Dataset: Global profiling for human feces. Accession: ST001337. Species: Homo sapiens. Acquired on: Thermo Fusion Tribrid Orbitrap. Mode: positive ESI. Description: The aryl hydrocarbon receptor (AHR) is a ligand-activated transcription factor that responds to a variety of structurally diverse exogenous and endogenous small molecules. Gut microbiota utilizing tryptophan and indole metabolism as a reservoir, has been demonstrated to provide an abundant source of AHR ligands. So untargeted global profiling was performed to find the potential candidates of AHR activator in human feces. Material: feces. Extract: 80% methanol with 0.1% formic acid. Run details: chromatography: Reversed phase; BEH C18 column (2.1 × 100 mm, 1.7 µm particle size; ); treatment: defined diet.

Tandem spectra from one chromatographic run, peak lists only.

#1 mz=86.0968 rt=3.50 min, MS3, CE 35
{"peaks": [[56.636, 122], [69.070, 145], [72.316, 112], [86.096, 1000]]}

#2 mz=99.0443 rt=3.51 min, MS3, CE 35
{"peaks": [[50.534, 988], [53.039, 915], [58.973, 928], [60.099, 1000], [70.437, 902], [71.332, 896], [74.183, 980], [77.331, 906], [77.683, 970], [93.115, 896]]}

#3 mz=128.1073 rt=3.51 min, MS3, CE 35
{"peaks": [[57.295, 859], [64.514, 868], [64.948, 1000], [79.803, 912], [89.891, 883], [99.617, 940], [102.360, 920], [113.790, 873], [116.211, 877], [119.137, 939]]}

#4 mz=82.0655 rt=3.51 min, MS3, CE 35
{"peaks": [[55.055, 1000], [55.860, 761], [67.042, 655], [67.401, 512], [79.603, 616], [82.065, 818]]}

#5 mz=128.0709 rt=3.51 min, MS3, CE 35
{"peaks": [[85.335, 1000], [89.763, 991], [103.580, 879]]}

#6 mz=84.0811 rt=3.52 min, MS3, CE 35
{"peaks": [[53.920, 21], [55.055, 69], [56.050, 394], [67.054, 26], [68.788, 22], [82.066, 69], [84.081, 1000]]}

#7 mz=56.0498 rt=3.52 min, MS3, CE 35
{"peaks": [[50.095, 722], [50.893, 744], [51.417, 1000], [51.493, 915], [56.050, 922]]}

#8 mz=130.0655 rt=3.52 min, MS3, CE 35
{"peaks": [[55.956, 95], [101.430, 111], [108.011, 102], [130.065, 1000]]}

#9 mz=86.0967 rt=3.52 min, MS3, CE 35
{"peaks": [[58.894, 950], [66.763, 1000]]}

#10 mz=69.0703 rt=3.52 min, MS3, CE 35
{"peaks": [[50.595, 762], [50.789, 797], [51.310, 991], [52.771, 968], [53.821, 940], [58.791, 937], [59.181, 1000], [59.236, 801], [61.392, 897], [61.727, 746]]}

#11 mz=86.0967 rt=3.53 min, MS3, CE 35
{"peaks": [[61.803, 143], [86.097, 1000]]}

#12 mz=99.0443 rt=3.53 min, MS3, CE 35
{"peaks": [[67.240, 935], [83.806, 1000]]}

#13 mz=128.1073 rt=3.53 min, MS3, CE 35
{"peaks": [[65.445, 952], [81.516, 1000]]}

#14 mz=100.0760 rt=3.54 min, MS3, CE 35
{"peaks": [[55.055, 78], [56.050, 468], [74.378, 61], [78.364, 66], [82.066, 71], [100.076, 1000]]}

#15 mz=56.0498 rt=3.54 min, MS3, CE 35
{"peaks": [[51.207, 223], [52.776, 262], [53.469, 246], [54.136, 276], [56.050, 1000]]}

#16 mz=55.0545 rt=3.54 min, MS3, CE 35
{"peaks": [[50.237, 1000], [51.685, 894], [52.019, 989]]}

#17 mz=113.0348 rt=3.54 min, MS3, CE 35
{"peaks": [[84.628, 1000], [96.344, 948]]}

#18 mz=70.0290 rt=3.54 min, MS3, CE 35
{"peaks": [[52.350, 523], [53.540, 534], [54.067, 450], [56.617, 446], [57.459, 509], [57.967, 492], [61.722, 553], [65.296, 561], [65.860, 461], [70.029, 1000]]}

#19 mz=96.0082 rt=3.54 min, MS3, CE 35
{"peaks": [[57.743, 1000], [71.013, 989], [91.602, 863]]}

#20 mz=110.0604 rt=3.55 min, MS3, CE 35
{"peaks": [[54.255, 204], [62.151, 219], [65.039, 254], [67.837, 222], [110.060, 1000]]}

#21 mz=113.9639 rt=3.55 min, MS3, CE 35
{"peaks": [[56.999, 226], [60.063, 189], [72.937, 1000]]}

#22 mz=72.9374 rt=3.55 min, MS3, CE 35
{"peaks": [[50.108, 407], [50.873, 402], [54.332, 447], [56.223, 426], [56.952, 403], [57.981, 447], [59.027, 425], [60.224, 396], [64.467, 455], [72.937, 1000]]}

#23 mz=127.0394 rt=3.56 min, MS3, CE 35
{"peaks": [[53.039, 123], [55.018, 39], [72.924, 32], [109.029, 63], [127.039, 1000]]}

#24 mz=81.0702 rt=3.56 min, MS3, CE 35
{"peaks": [[53.039, 1000], [79.054, 917], [81.070, 775]]}

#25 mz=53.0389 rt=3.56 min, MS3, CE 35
{"peaks": [[51.023, 1000], [53.039, 469]]}

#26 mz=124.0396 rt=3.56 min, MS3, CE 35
{"peaks": [[52.393, 48], [53.039, 74], [73.787, 47], [75.902, 45], [76.369, 51], [78.034, 288], [79.682, 47], [80.050, 534], [96.044, 102], [124.039, 1000]]}

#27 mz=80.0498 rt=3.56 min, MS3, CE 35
{"peaks": [[53.039, 174], [80.050, 1000]]}

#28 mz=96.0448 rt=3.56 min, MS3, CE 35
{"peaks": [[53.694, 35], [68.050, 102], [78.034, 133], [93.558, 38], [96.045, 1000]]}

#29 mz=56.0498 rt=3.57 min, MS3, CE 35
{"peaks": [[50.034, 954], [50.464, 995], [52.222, 922], [53.557, 1000]]}

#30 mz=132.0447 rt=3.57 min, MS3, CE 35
{"peaks": [[76.049, 842], [96.045, 1000], [104.051, 996], [118.469, 927]]}

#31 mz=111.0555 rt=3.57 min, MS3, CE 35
{"peaks": [[52.367, 997], [83.063, 1000], [85.663, 982]]}

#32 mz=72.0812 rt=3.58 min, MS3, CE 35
{"peaks": [[53.798, 48], [55.055, 197], [56.050, 139], [57.057, 249], [70.066, 152], [72.081, 1000]]}

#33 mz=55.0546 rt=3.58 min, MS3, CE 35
{"peaks": [[50.968, 843], [52.184, 1000], [53.038, 949]]}

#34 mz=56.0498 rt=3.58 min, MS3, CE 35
{"peaks": [[52.167, 406], [52.332, 426], [52.442, 436], [52.842, 507], [53.357, 373], [54.148, 365], [56.050, 1000]]}

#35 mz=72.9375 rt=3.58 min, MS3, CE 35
{"peaks": [[55.935, 362], [63.079, 126], [72.937, 1000]]}

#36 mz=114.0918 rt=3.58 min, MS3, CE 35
{"peaks": [[50.776, 957], [63.524, 908], [70.351, 984], [73.320, 988], [76.348, 966], [85.054, 881], [86.523, 912], [86.561, 1000], [105.869, 885], [108.895, 958]]}

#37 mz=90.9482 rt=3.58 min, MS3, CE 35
{"peaks": [[72.937, 1000], [83.525, 532]]}

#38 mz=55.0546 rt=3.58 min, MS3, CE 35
{"peaks": [[50.887, 963], [52.520, 1000]]}

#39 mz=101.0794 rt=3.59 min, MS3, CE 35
{"peaks": [[66.661, 667], [101.079, 1000]]}

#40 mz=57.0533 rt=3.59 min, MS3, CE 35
{"peaks": [[51.419, 865], [51.947, 1000], [53.215, 678], [53.237, 664], [53.537, 674], [53.738, 707], [53.844, 750], [54.900, 738], [55.164, 853]]}

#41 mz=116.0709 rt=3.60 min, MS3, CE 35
{"peaks": [[62.261, 62], [63.681, 61], [70.065, 1000], [100.329, 64]]}

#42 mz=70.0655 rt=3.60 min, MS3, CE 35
{"peaks": [[70.065, 1000]]}

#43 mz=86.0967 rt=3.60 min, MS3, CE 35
{"peaks": [[50.112, 869], [53.225, 1000], [55.124, 957], [55.786, 813], [58.111, 838], [59.011, 800], [59.717, 842], [60.994, 844], [64.565, 944], [79.840, 862]]}

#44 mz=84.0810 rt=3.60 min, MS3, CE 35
{"peaks": [[54.133, 771], [58.114, 970], [63.647, 1000], [76.953, 973], [84.081, 848]]}

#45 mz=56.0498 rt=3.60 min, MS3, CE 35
{"peaks": [[53.337, 1000]]}

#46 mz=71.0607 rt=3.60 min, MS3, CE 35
{"peaks": [[55.030, 473], [56.037, 368], [71.061, 1000]]}

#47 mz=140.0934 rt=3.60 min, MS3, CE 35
{"peaks": [[51.576, 389], [58.498, 417], [60.242, 397], [68.621, 427], [71.061, 1000], [77.438, 443], [140.092, 790]]}

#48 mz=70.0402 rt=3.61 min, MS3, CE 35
{"peaks": [[51.393, 945], [51.655, 824], [51.906, 912], [54.172, 846], [56.970, 894], [59.544, 1000], [62.254, 906], [64.856, 834], [66.867, 724], [67.593, 853]]}

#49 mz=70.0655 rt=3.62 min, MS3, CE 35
{"peaks": [[59.470, 58], [70.065, 1000]]}

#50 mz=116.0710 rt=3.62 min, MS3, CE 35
{"peaks": [[67.569, 930], [75.504, 992], [85.673, 1000]]}

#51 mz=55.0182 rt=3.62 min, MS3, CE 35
{"peaks": [[50.015, 929], [50.078, 921], [52.913, 1000]]}

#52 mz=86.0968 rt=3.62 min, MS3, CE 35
{"peaks": [[52.688, 139], [55.744, 117], [83.454, 124], [86.097, 1000]]}

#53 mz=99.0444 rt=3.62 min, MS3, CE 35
{"peaks": [[50.498, 806], [50.646, 858], [52.042, 808], [56.441, 845], [61.394, 856], [67.148, 809], [81.720, 1000], [83.262, 837], [83.819, 831], [86.545, 900]]}

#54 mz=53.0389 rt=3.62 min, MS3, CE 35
{"peaks": [[52.364, 811], [52.775, 1000]]}

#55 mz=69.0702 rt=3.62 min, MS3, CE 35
{"peaks": [[50.786, 640], [55.594, 1000], [57.679, 749], [58.564, 765], [60.078, 641], [60.428, 625], [61.942, 670], [62.841, 872], [65.471, 813], [65.945, 692]]}

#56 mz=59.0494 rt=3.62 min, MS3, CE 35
{"peaks": [[54.152, 909], [54.458, 952], [54.541, 894], [55.544, 1000], [57.100, 916]]}

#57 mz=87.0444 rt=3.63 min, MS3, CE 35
{"peaks": [[58.468, 942], [58.484, 1000]]}

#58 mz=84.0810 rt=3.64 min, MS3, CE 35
{"peaks": [[54.144, 23], [55.055, 58], [56.050, 302], [67.055, 25], [82.065, 64], [84.081, 1000]]}

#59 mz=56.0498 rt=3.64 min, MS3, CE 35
{"peaks": [[51.860, 1000], [54.526, 812]]}

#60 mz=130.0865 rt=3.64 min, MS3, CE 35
{"peaks": [[50.681, 913], [112.145, 1000]]}

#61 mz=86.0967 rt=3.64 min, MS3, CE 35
{"peaks": [[51.259, 810], [57.302, 854], [64.431, 879], [64.541, 815], [65.759, 1000], [66.368, 919], [69.021, 816], [70.564, 970], [72.780, 943], [76.517, 921]]}

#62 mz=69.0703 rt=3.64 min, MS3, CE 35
{"peaks": [[51.564, 819], [55.219, 850], [56.000, 912], [57.778, 892], [58.716, 806], [59.266, 967], [60.304, 795], [64.256, 796], [65.721, 908], [67.279, 1000]]}

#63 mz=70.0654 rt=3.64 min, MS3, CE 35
{"peaks": [[50.434, 71], [54.484, 70], [56.205, 67], [57.103, 66], [59.958, 76], [60.761, 70], [60.858, 72], [64.730, 67], [68.050, 67], [70.065, 1000]]}

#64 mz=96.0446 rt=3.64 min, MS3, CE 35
{"peaks": [[68.050, 159], [81.508, 82], [93.787, 98], [96.044, 1000]]}

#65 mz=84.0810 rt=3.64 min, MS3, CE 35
{"peaks": [[56.050, 708], [67.054, 392], [80.291, 328], [84.081, 1000]]}

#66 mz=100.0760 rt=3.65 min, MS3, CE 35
{"peaks": [[56.050, 455], [93.305, 72], [100.076, 1000]]}

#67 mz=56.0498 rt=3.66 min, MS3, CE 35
{"peaks": [[50.062, 300], [50.167, 205], [50.670, 204], [51.004, 223], [52.078, 233], [53.500, 208], [56.050, 1000]]}

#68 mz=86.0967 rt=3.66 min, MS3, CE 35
{"peaks": [[60.556, 232], [68.457, 217], [86.096, 1000]]}

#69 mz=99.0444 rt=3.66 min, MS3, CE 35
{"peaks": [[62.827, 977], [70.908, 1000]]}

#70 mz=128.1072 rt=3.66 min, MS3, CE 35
{"peaks": [[59.300, 964], [59.777, 958], [68.788, 1000]]}

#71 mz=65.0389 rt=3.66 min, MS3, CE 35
{"peaks": [[65.039, 1000], [65.400, 309]]}

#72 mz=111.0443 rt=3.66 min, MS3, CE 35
{"peaks": [[65.039, 1000], [92.631, 73], [93.034, 233], [111.044, 94]]}

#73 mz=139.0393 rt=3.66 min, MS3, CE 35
{"peaks": [[53.926, 461], [65.039, 1000], [93.034, 762], [100.057, 449], [113.835, 477]]}

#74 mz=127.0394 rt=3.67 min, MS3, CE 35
{"peaks": [[51.467, 27], [53.039, 106], [57.151, 32], [81.034, 38], [97.454, 27], [109.029, 71], [127.039, 1000]]}

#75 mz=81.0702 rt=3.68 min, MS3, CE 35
{"peaks": [[51.402, 297], [53.039, 1000], [59.130, 268], [79.055, 963], [81.070, 774]]}

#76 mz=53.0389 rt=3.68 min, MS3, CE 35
{"peaks": [[51.024, 1000], [53.039, 460]]}

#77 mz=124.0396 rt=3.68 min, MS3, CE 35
{"peaks": [[78.034, 264], [80.050, 500], [96.045, 159], [103.395, 43], [124.039, 1000]]}

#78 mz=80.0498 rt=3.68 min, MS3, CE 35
{"peaks": [[53.039, 172], [80.050, 1000]]}

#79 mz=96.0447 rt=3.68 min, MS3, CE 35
{"peaks": [[64.508, 43], [68.050, 99], [78.034, 140], [92.149, 37], [96.045, 1000]]}

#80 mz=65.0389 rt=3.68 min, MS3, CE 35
{"peaks": [[51.222, 734], [57.102, 729], [60.888, 843], [65.039, 1000]]}

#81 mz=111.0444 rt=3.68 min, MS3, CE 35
{"peaks": [[51.351, 1000], [55.092, 902], [56.577, 870], [57.340, 838], [68.523, 846], [72.249, 833], [75.516, 832], [92.223, 911], [98.112, 847], [108.019, 956]]}

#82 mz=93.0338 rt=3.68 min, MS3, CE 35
{"peaks": [[65.038, 1000], [77.628, 512], [81.741, 532]]}

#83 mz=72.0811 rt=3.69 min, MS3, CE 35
{"peaks": [[55.055, 185], [56.050, 129], [57.058, 280], [70.066, 187], [72.081, 1000]]}

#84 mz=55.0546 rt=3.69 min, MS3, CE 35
{"peaks": [[50.491, 1000], [50.740, 937], [52.720, 830], [53.378, 887]]}

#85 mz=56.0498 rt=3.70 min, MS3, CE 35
{"peaks": [[51.206, 1000], [52.360, 798], [56.050, 900]]}

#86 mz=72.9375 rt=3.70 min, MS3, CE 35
{"peaks": [[55.935, 344], [72.937, 1000]]}

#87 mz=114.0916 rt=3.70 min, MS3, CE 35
{"peaks": [[57.675, 639], [114.091, 1000]]}

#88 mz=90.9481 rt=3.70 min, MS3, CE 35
{"peaks": [[69.744, 516], [72.938, 1000]]}

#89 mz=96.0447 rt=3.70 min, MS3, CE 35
{"peaks": [[58.054, 81], [68.049, 192], [96.044, 1000]]}

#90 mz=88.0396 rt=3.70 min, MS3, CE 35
{"peaks": [[55.055, 1000], [74.076, 980]]}

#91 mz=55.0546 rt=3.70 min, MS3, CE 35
{"peaks": [[51.017, 997], [52.336, 1000]]}

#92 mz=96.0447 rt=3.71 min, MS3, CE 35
{"peaks": [[68.050, 139], [96.045, 1000]]}

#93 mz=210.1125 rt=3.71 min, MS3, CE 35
{"peaks": [[68.647, 302], [148.183, 556], [178.279, 1000], [178.369, 306]]}

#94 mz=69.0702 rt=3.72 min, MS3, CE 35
{"peaks": [[53.479, 980], [64.512, 1000]]}

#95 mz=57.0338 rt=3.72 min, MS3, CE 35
{"peaks": [[50.630, 929], [51.874, 934], [52.903, 1000], [53.882, 747], [54.138, 830], [54.546, 876], [55.438, 935], [57.033, 841]]}

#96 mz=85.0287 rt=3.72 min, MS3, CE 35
{"peaks": [[50.371, 833], [54.035, 1000], [57.147, 938], [60.660, 910], [65.850, 843], [67.830, 796], [67.852, 846], [74.188, 818], [78.654, 897], [81.618, 858]]}

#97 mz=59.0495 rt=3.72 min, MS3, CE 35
{"peaks": [[50.842, 610], [51.023, 1000], [51.334, 692], [52.254, 625], [52.662, 689], [52.715, 703], [52.852, 849], [56.466, 652], [57.393, 666], [57.400, 687]]}

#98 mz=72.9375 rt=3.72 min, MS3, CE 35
{"peaks": [[55.935, 364], [72.937, 1000]]}

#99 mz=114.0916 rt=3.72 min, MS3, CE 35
{"peaks": [[53.157, 881], [54.351, 874], [57.928, 825], [63.855, 825], [66.466, 820], [74.877, 858], [81.891, 1000], [82.010, 793], [100.539, 856], [102.250, 858]]}

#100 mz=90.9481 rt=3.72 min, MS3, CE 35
{"peaks": [[52.513, 367], [72.938, 1000], [80.385, 358]]}
